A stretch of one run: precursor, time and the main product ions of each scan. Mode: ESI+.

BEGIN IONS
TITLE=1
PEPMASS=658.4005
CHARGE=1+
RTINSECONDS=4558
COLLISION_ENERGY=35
212.8257 59
218.0956 41
280.2954 58
299.2781 158
316.9814 629
355.3055 80
358.2875 114
363.3368 41
397.4504 87
427.0057 133
435.1986 67
437.5108 84
461.1179 82
478.6700 288
482.5636 42
493.1829 88
497.5186 54
498.3720 65
517.5505 359
519.4253 42
541.2460 72
543.6248 41
549.0483 46
557.3311 97
562.8539 100
569.5339 85
577.4424 148
583.2264 59
584.6757 231
622.7640 121
623.4562 299
625.8907 118
629.9304 77
638.9926 117
640.1772 132
640.8527 999
END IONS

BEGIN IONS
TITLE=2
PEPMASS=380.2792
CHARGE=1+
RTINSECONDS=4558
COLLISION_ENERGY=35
119.9042 291
163.0291 26
177.1852 59
186.0327 33
233.0684 26
243.1661 280
244.1675 28
258.1210 54
261.2925 999
263.2636 25
270.0259 27
278.8433 40
284.1531 53
286.2819 23
296.2665 32
298.2495 25
300.3601 21
310.2354 38
324.3366 48
334.3949 55
336.2243 170
344.3328 64
362.3521 851
END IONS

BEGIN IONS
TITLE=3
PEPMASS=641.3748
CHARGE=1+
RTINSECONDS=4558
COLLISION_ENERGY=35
470.8832 21
472.0956 25
473.2786 20
476.8428 23
479.2833 33
539.4698 51
556.2527 201
557.4139 670
569.4446 25
570.5400 37
575.6160 37
579.5319 25
587.0849 100
592.8669 44
595.2847 27
604.7505 137
605.5089 177
617.8753 32
622.3463 262
623.4163 999
626.1912 35
632.6506 35
END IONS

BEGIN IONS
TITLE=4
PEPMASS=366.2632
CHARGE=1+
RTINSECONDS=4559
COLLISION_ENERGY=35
105.9377 67
149.0899 35
172.1299 45
243.3033 356
244.1808 36
254.3134 25
255.9610 28
261.2010 999
270.3215 43
282.1030 56
286.1820 49
296.0626 42
300.0667 23
348.3047 507
355.0406 35
END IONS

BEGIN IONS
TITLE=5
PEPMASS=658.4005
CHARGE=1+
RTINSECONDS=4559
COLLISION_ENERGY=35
213.1642 104
239.2984 132
271.2285 147
318.1291 397
321.0635 141
356.1453 299
357.3069 966
360.2891 203
405.3616 158
426.0629 196
442.4216 127
462.1881 311
472.7728 234
479.1188 405
513.3890 472
518.6209 497
531.0164 133
541.2935 129
544.0593 260
551.6498 126
554.5092 601
557.0752 111
567.5379 278
577.8973 199
593.9921 104
596.1116 156
599.0335 120
611.4657 203
623.0501 106
628.0073 155
631.2995 357
632.7416 134
638.6476 279
641.6144 999
642.3843 217
649.9705 315
END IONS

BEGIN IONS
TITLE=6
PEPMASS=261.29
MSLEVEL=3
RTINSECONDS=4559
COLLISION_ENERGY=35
119.0531 39
121.0796 79
123.2554 22
135.0878 51
147.0487 28
149.1856 65
151.1191 21
153.1599 30
158.9935 46
161.0583 71
163.1638 105
173.0860 70
174.9590 35
177.0700 41
187.1974 36
188.8970 23
215.1806 20
233.1702 147
243.2587 999
END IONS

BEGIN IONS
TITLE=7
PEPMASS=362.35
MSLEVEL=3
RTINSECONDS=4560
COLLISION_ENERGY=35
109.9410 138
121.2174 76
130.2055 50
130.9892 55
148.9257 125
155.9933 196
158.1686 116
167.9204 111
175.1100 75
205.2326 56
210.2901 77
217.3311 74
219.3253 69
225.9591 57
240.1786 99
243.0992 303
254.3062 103
256.1152 62
260.5953 198
261.3059 643
263.9607 64
277.3905 52
280.4002 98
287.0490 50
292.1660 125
294.4290 43
302.6869 133
306.4592 45
309.2909 61
316.3318 841
318.3358 504
320.3072 98
326.4250 63
334.3847 722
344.4020 999
360.0006 98
END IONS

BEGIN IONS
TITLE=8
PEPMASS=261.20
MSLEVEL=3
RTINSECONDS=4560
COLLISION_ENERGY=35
94.6677 42
119.2566 22
120.6770 22
134.8570 69
137.2203 20
138.7453 47
149.0510 170
159.0793 137
161.0400 77
163.0742 67
173.1373 32
177.3321 123
187.2768 35
189.1277 48
203.2757 44
205.4111 23
219.2072 24
233.2028 48
241.1920 26
243.1644 999
END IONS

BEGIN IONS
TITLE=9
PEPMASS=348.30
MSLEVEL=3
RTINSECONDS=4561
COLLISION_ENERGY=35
129.9413 230
145.1972 252
189.1984 185
210.3713 395
225.9366 240
229.1917 318
234.9435 484
243.3774 621
249.1006 116
254.0460 396
257.1900 174
258.2858 173
262.9199 138
266.2950 221
284.9581 386
302.1337 138
304.4547 184
318.4664 182
320.2932 149
330.4023 999
331.3687 703
333.5081 466
END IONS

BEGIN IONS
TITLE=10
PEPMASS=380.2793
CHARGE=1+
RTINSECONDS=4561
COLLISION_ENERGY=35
117.9845 22
119.9749 301
162.9334 27
177.0837 75
186.1087 37
215.0835 21
233.0178 27
243.2621 327
244.1455 45
258.0456 59
261.2739 999
270.0347 20
272.0871 39
282.1987 30
284.1752 34
296.2577 49
298.2056 27
300.1471 39
310.0611 59
324.1122 44
334.3429 102
336.3734 277
344.3259 163
362.2874 999
END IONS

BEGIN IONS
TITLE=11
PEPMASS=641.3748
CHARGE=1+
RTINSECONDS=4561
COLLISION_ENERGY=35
273.9137 37
286.2260 80
303.9520 30
337.3604 42
389.2953 23
392.3965 20
433.7030 26
438.3448 31
442.2842 36
448.8599 27
450.2075 56
469.2886 79
479.1345 63
483.7345 38
508.4586 20
509.6935 25
523.4945 44
534.0080 45
539.4937 158
553.6693 44
556.4114 86
557.3992 909
583.3297 49
584.8104 42
587.4911 215
590.9726 55
603.9709 29
604.7708 123
605.3936 523
609.3874 25
612.9864 52
619.4986 37
622.7623 368
623.4138 999
624.4766 29
632.6998 40
END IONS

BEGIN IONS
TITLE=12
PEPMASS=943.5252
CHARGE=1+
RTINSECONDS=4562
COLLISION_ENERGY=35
308.2852 230
366.3905 189
393.2549 341
430.5073 186
509.2595 301
567.3580 176
578.3253 324
614.5993 277
617.3162 288
639.4725 685
679.6674 251
721.4177 469
747.6307 400
750.6489 354
754.5289 361
758.4973 273
777.2162 245
778.4633 240
779.8704 191
783.0859 194
790.0341 322
790.8969 277
792.7813 214
814.3997 377
815.1154 383
826.7660 438
837.7332 283
867.2221 416
878.7553 349
897.0095 381
899.5582 384
909.4135 176
922.0131 521
925.2458 999
925.9883 741
931.5002 325
END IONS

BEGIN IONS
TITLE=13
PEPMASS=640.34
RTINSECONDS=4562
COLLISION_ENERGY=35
499.1207 22
530.0520 21
538.5416 84
556.4083 709
586.4045 160
604.3806 402
622.3422 999
END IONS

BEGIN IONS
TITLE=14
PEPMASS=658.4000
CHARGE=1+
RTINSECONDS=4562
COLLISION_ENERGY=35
202.1654 62
237.2036 85
271.2501 85
300.2775 32
317.0705 94
344.3423 48
348.9128 39
356.4083 48
357.3076 86
399.4273 96
411.2319 32
431.4559 51
441.7737 45
466.4415 36
473.3932 133
479.7212 53
495.4867 95
501.2708 90
513.4153 45
527.4641 53
528.5159 71
536.2563 96
544.7236 36
550.4169 42
554.2380 296
557.3419 49
570.1013 77
578.0789 50
593.3962 152
594.4814 106
599.6128 118
608.7495 67
624.5079 42
632.9376 157
641.4477 999
645.1686 43
END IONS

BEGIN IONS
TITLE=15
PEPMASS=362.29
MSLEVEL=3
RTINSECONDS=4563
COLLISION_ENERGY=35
120.8397 48
133.1133 37
136.6080 65
144.2919 120
149.2180 125
155.9769 91
161.3784 49
168.8223 43
172.2307 58
173.0552 54
177.1859 71
194.1871 63
198.3101 39
217.1477 50
219.3610 65
233.2667 46
243.3411 508
258.7106 51
259.3235 140
261.2988 999
266.2457 72
268.1682 103
272.4388 36
277.0757 38
281.4191 97
298.3022 38
302.1041 42
306.5429 62
316.3667 836
317.6282 72
318.2699 601
326.3792 92
327.1874 80
334.4063 515
344.3994 610
345.2517 66
END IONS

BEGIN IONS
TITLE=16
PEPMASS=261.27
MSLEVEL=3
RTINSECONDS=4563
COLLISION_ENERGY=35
94.8737 25
107.0352 26
119.2440 40
131.2303 25
134.9341 39
139.0343 45
147.1241 45
148.9204 94
153.1011 25
159.4483 29
161.1844 97
163.1005 146
175.1194 23
176.9395 22
201.3448 136
203.0615 38
215.0388 20
219.0652 44
243.2549 999
END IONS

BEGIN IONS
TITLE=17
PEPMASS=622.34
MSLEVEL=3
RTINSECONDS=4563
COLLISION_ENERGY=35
250.1526 35
286.2089 92
337.4399 62
463.0986 29
538.4987 124
544.4368 27
556.3071 999
586.2484 243
604.3713 751
END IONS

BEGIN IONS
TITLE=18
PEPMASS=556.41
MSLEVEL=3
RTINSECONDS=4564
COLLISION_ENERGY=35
220.1519 67
337.3108 180
538.3583 999
END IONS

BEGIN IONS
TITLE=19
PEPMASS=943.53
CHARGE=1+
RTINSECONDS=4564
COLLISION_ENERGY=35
323.3036 179
382.3811 212
384.2434 254
489.0916 264
552.1968 255
581.6616 268
611.6403 306
618.7188 231
621.8475 147
629.4540 150
687.5320 183
699.6850 361
739.2802 149
766.2639 190
777.4052 142
779.0063 219
797.2612 392
799.6257 344
801.2690 999
812.4042 257
817.5936 294
839.6129 432
843.3239 170
877.7563 222
878.5919 711
883.5435 145
887.7153 284
900.0523 145
902.3522 256
906.4472 217
907.6508 182
917.1451 249
921.9717 251
923.7546 528
924.7232 221
925.6425 674
END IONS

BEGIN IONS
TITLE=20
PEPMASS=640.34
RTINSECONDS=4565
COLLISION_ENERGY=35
538.4415 107
556.3900 749
568.4948 21
586.1982 81
603.7299 62
604.4158 463
622.2488 999
END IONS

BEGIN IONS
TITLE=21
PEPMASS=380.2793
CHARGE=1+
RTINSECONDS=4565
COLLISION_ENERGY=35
119.9551 291
120.9188 66
177.1389 26
178.1375 52
186.1670 35
214.0318 24
230.1732 27
243.2550 229
244.3022 343
258.2751 36
261.2055 647
262.2145 914
263.0020 31
273.3071 25
280.3487 52
283.1549 26
285.2206 57
296.1004 39
297.2688 35
298.1271 30
311.3229 44
317.3562 38
324.1818 37
325.2021 35
334.3624 33
335.3806 99
336.3436 106
337.3610 193
344.2186 30
345.3487 94
346.1593 28
353.1105 28
362.3299 427
363.2904 999
364.2604 65
372.0641 87
END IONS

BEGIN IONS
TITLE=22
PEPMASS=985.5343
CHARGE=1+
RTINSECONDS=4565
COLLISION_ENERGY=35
466.9854 341
514.3083 273
554.4675 220
569.3580 178
587.5278 620
589.4092 209
600.2332 691
622.4017 162
683.5244 781
697.2432 380
707.6787 839
716.5427 999
732.3412 366
755.1617 234
761.4552 489
775.2748 180
781.3685 160
833.4403 188
847.2949 129
894.3799 810
905.0516 198
909.9703 353
912.2833 127
913.3663 557
919.6383 599
931.5337 338
934.9873 239
937.5936 284
939.6691 806
940.5398 251
941.3096 452
946.2029 802
947.9371 366
953.6263 159
967.4133 893
968.4476 705
END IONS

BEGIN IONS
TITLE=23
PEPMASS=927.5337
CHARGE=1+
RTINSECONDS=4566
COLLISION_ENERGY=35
368.4149 132
433.0125 201
457.8930 43
535.5203 156
556.4235 141
576.3909 95
597.4866 240
643.4183 125
650.5130 105
658.6833 171
665.4094 275
688.2968 331
707.1387 89
713.5906 48
743.6641 134
768.9450 63
774.3342 578
775.8703 80
781.7563 294
783.0146 135
783.9636 462
797.1253 846
809.8546 263
820.1365 349
829.1740 281
839.7723 161
845.2059 211
863.6719 408
870.3965 759
879.2735 259
881.6758 274
884.4249 64
909.2858 999
912.5829 439
915.3409 85
918.1114 283
END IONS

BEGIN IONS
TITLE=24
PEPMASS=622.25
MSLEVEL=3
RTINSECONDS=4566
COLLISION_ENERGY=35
250.4539 72
326.1479 70
337.5337 25
459.8029 25
463.1017 30
468.1914 22
526.4260 31
538.4536 318
544.1830 23
556.4108 999
586.5405 266
604.2498 258
END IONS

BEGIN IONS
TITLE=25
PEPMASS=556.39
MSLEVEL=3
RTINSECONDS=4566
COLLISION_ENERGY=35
219.9511 83
337.2358 579
538.4367 999
END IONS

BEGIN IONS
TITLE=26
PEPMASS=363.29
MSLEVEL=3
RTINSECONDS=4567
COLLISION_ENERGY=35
109.7105 67
148.9432 84
165.1723 78
178.2228 214
187.2190 57
191.2869 128
198.9604 149
200.2128 139
217.1318 107
219.1791 100
220.2012 67
240.3619 78
243.1837 143
244.1186 423
259.3154 200
262.1966 341
265.3475 145
275.3237 160
281.5279 122
287.4208 189
293.0482 62
300.3575 62
304.8987 51
307.3809 176
317.4377 832
321.4938 166
335.3215 999
345.2168 195
END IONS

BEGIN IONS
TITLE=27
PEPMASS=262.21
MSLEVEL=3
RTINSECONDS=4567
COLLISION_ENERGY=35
91.9387 38
94.1710 39
94.9793 35
108.1679 43
116.9966 22
131.9300 59
135.9962 28
137.0724 54
146.0214 39
147.0851 34
148.2176 35
148.9994 88
149.9898 132
154.2753 37
161.2713 44
162.1773 147
163.0765 53
172.9803 50
174.0798 26
176.0817 26
176.9453 100
187.3744 101
188.0129 50
234.3041 228
244.2300 999
END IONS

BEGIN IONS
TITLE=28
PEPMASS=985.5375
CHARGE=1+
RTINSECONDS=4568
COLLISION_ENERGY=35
361.2911 534
461.1393 458
570.8524 284
576.5599 363
577.2982 300
627.7668 482
643.9896 235
647.6311 180
669.4211 192
695.4705 330
716.7986 312
744.5427 208
752.2829 231
769.8752 217
793.8029 246
799.7432 564
804.2529 340
808.8389 355
827.5715 337
839.6404 712
841.3253 581
846.6803 791
847.5631 157
861.5723 231
869.4060 174
873.4362 447
897.1377 999
899.0298 314
909.7672 433
925.6854 751
931.4025 605
939.1049 462
949.3450 603
951.1932 829
967.6360 438
968.2869 650
END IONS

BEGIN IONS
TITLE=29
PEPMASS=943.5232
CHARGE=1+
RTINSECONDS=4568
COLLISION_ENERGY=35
358.4120 168
386.3417 137
399.3030 248
405.7013 145
509.2154 200
518.6057 212
530.7134 149
534.3153 196
583.8020 516
613.1005 131
647.9633 479
648.6808 153
655.7542 223
681.9370 330
689.5185 198
723.9449 137
731.4499 340
739.4819 432
772.7704 999
781.4899 659
796.5617 188
800.1829 378
809.5198 234
819.9890 407
830.6325 446
843.7176 144
856.3218 137
865.5589 367
881.7724 212
894.6627 201
898.5222 218
899.6785 451
907.3082 495
908.0686 136
924.6390 839
925.6371 499
END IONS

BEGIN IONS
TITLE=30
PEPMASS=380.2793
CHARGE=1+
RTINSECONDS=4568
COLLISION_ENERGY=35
119.9485 291
120.8616 43
150.1498 38
163.1768 34
163.8404 21
173.1204 31
175.0828 27
178.0683 81
200.2163 30
200.9668 34
202.1974 40
230.1343 47
230.9065 26
233.0650 40
234.2401 41
243.2044 190
244.1239 200
259.1544 21
261.2652 240
262.2820 999
273.2816 59
282.3186 32
285.1644 110
286.3425 56
296.8757 58
299.2101 22
311.2816 42
313.1815 22
325.3486 107
335.3247 49
337.3968 250
344.2461 84
345.4077 175
362.2155 213
363.3105 960
364.2618 72
END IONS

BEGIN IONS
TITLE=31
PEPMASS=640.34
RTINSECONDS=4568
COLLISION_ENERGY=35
478.1791 36
538.3723 114
556.3233 811
586.3276 135
604.3016 457
622.2473 999
END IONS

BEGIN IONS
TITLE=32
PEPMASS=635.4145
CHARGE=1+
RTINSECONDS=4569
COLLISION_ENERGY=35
214.9172 103
241.2023 48
263.1314 133
281.2915 277
294.3674 54
339.0858 294
346.0936 145
348.1346 99
365.2673 570
368.9913 83
375.4562 99
403.2338 153
404.3054 291
435.4022 59
444.0809 62
455.0174 362
456.5168 154
457.8521 228
470.5378 78
504.2416 256
515.8730 74
519.9194 219
525.4948 123
550.3167 228
553.1541 108
583.7048 291
595.8429 493
599.2529 999
614.9827 58
616.2938 140
617.6006 309
618.5549 175
623.2430 216
626.0356 731
END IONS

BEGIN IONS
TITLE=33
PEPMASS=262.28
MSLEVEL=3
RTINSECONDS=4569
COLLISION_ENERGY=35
106.9478 28
109.0090 54
123.2194 43
134.9299 48
135.9956 45
145.3656 62
149.1033 55
152.8249 39
160.1712 33
161.0684 34
162.8902 79
164.0330 44
174.1626 21
177.1417 25
178.1991 151
190.3747 23
202.1736 48
234.1446 94
244.2273 999
END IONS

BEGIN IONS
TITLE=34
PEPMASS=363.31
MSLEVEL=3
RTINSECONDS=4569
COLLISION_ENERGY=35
122.3329 75
148.1652 97
155.7559 97
175.2571 45
177.8941 201
195.6070 33
198.1647 45
199.2173 108
201.5113 77
219.0047 212
226.4238 98
227.6304 92
243.0966 89
244.4256 56
261.5663 64
262.3386 155
265.4939 243
292.2139 77
295.0985 53
299.4027 260
307.4206 222
317.2335 366
319.1945 252
327.3706 241
328.3675 111
335.3733 407
345.3610 999
346.2121 53
END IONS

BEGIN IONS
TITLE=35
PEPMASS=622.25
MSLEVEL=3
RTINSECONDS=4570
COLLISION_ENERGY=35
337.5918 50
365.4520 24
526.7820 32
538.3783 242
556.2878 999
568.3460 28
586.2231 152
604.3530 439
END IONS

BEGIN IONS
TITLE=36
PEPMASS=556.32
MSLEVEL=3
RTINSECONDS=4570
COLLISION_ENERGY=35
220.0484 100
337.2703 194
538.3423 999
END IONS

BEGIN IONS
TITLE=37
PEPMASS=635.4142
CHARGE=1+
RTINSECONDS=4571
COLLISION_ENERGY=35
203.2018 61
227.1486 76
245.1475 106
283.2044 37
293.9646 36
322.8616 24
365.7448 24
373.4151 155
397.4757 41
413.3866 67
424.1794 22
441.5234 32
444.4149 115
451.5339 102
455.2714 24
473.1309 51
522.3151 34
533.9789 44
549.6144 69
563.4659 86
565.5338 67
572.3773 29
581.7402 24
589.3691 35
591.5110 118
599.4802 395
616.4074 230
617.2374 999
618.5329 130
626.0209 97
END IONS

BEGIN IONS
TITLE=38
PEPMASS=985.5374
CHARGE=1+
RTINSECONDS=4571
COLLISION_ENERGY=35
522.4713 330
622.3330 129
649.6545 274
657.4145 80
704.5413 217
740.9837 392
763.9579 317
786.5854 283
821.8750 203
827.8113 203
857.5161 467
936.5875 837
966.7703 999
END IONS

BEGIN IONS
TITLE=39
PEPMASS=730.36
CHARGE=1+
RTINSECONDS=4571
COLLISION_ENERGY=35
263.1723 415
293.2061 106
321.1288 485
410.2919 521
440.2914 22
468.2309 999
565.1364 108
669.4790 26
711.4923 22
712.4731 45
END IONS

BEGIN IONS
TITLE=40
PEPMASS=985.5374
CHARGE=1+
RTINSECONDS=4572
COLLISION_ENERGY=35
396.1063 180
537.3999 126
541.7149 235
597.1819 170
612.3057 137
643.3635 280
651.6052 280
671.7117 776
672.9257 235
721.4871 194
741.2123 301
749.8091 570
757.3978 268
782.5409 246
786.5033 275
787.6256 96
796.7986 185
798.7186 146
800.9673 196
855.7542 198
866.3030 113
868.8707 157
876.8728 307
879.6960 191
889.9332 91
903.3391 88
911.2557 289
913.2534 374
917.0411 999
938.3198 501
950.9634 196
955.7866 140
959.0248 320
964.5690 263
968.5903 894
969.3652 105
END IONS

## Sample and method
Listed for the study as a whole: food metagenome, blank sample
MS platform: LTQ-FT (Thermo Fisher Scientific)
This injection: food: Natto; organism: food metagenome
Title: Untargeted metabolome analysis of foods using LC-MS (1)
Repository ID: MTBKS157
